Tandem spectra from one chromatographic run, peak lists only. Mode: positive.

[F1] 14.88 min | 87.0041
|Product m/z|Rel. Int.|
|---|---|
|76.955|0.675|
|84.017|1.000|

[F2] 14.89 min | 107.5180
|Product m/z|Rel. Int.|
|---|---|
|77.002|0.165|
|82.980|0.160|
|84.012|0.565|
|86.008|1.000|
|87.002|0.150|
|93.021|0.875|
|95.011|0.265|
|97.953|0.130|
|98.944|0.105|
|98.995|0.070|
|100.992|0.165|
|102.028|0.160|

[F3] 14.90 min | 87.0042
|Product m/z|Rel. Int.|
|---|---|
|74.937|0.110|
|84.015|1.000|
|84.034|0.207|
|84.060|0.091|

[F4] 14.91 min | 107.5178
|Product m/z|Rel. Int.|
|---|---|
|84.014|0.174|
|86.006|0.756|
|86.997|0.099|
|90.948|0.103|
|93.020|1.000|
|95.014|0.628|
|96.026|0.112|
|102.027|0.103|
|104.018|0.132|

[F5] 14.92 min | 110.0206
|Product m/z|Rel. Int.|
|---|---|
|77.998|0.099|
|86.007|0.146|
|87.004|1.000|
|88.003|0.031|
|90.947|0.032|
|95.011|0.060|
|96.009|0.880|
|97.008|0.030|
|98.016|0.071|
|99.014|0.448|
|99.947|0.033|
|105.016|0.073|
|108.019|0.081|
|110.021|0.058|

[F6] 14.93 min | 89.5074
|Product m/z|Rel. Int.|
|---|---|
|86.007|0.095|
|87.004|1.000|

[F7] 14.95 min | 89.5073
|Product m/z|Rel. Int.|
|---|---|
|77.998|0.083|
|86.006|0.089|
|87.004|1.000|
|88.005|0.022|

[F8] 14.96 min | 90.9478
|Product m/z|Rel. Int.|
|---|---|
|77.998|0.119|
|81.939|0.029|
|82.998|0.047|
|86.962|0.047|
|87.004|1.000|
|88.009|0.034|
|88.023|0.025|
|90.949|0.087|

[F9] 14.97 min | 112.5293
|Product m/z|Rel. Int.|
|---|---|
|87.004|0.490|
|88.004|0.419|
|88.023|0.135|
|89.006|0.087|
|90.948|1.000|
|91.004|0.066|
|93.021|0.161|
|96.010|0.466|
|97.011|0.747|
|97.031|0.131|
|98.009|0.288|
|98.985|0.055|
|99.014|0.758|
|99.949|0.145|
|100.040|0.073|
|100.944|0.338|
|104.014|0.054|
|106.017|0.535|
|107.019|0.087|
|108.960|0.140|
|109.019|0.135|

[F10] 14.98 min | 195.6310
|Product m/z|Rel. Int.|
|---|---|
|85.104|0.096|
|107.053|0.221|
|111.985|0.105|
|114.950|0.096|
|117.970|0.096|
|118.964|0.113|
|130.999|0.150|
|132.960|0.300|
|134.955|0.136|
|135.045|0.232|
|146.951|0.096|
|150.973|0.396|
|153.981|0.139|
|155.976|1.000|
|156.968|0.207|
|166.981|0.116|
|170.982|0.232|
|173.988|0.564|
|174.988|0.181|
|192.000|0.108|
|193.985|0.417|
|194.120|0.873|

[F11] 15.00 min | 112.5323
|Product m/z|Rel. Int.|
|---|---|
|74.940|0.039|
|77.998|0.078|
|78.997|0.108|
|79.018|0.039|
|82.941|0.040|
|87.004|0.406|
|88.005|0.312|
|88.030|0.050|
|88.997|0.075|
|90.948|1.000|
|96.011|0.136|
|97.010|0.870|
|97.063|0.044|
|98.016|0.170|
|99.014|0.214|
|99.946|0.161|
|100.944|0.259|
|101.948|0.070|
|106.016|0.536|
|107.010|0.103|
|108.958|0.158|
|109.020|0.066|

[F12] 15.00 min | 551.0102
|Product m/z|Rel. Int.|
|---|---|
|115.961|0.125|
|118.949|0.071|
|133.971|0.164|
|164.948|0.079|
|178.028|0.075|
|274.024|0.079|
|355.949|0.071|
|373.232|0.069|
|453.954|0.096|
|495.517|0.081|
|508.455|0.067|
|526.004|0.168|
|526.998|1.000|
|527.161|0.087|
|527.494|0.287|
|527.912|0.075|
|528.000|0.106|
|537.505|0.075|
|538.501|0.853|
|539.000|0.189|
|539.445|0.069|
|548.796|0.071|

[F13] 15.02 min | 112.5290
|Product m/z|Rel. Int.|
|---|---|
|74.934|0.061|
|81.963|0.058|
|87.004|0.860|
|87.042|0.075|
|88.004|0.370|
|88.024|0.063|
|89.004|0.055|
|90.947|0.450|
|93.021|0.123|
|96.010|0.232|
|97.010|1.000|
|98.010|0.275|
|99.014|0.582|
|99.948|0.143|
|100.013|0.085|
|100.945|0.102|
|106.016|0.618|
|108.016|0.075|
|108.957|0.106|
|109.020|0.085|
|110.984|0.063|
|111.000|0.058|

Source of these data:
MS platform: maXis
This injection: run type: blank
Project: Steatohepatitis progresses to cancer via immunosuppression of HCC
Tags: HCC, NAFLD, NASH
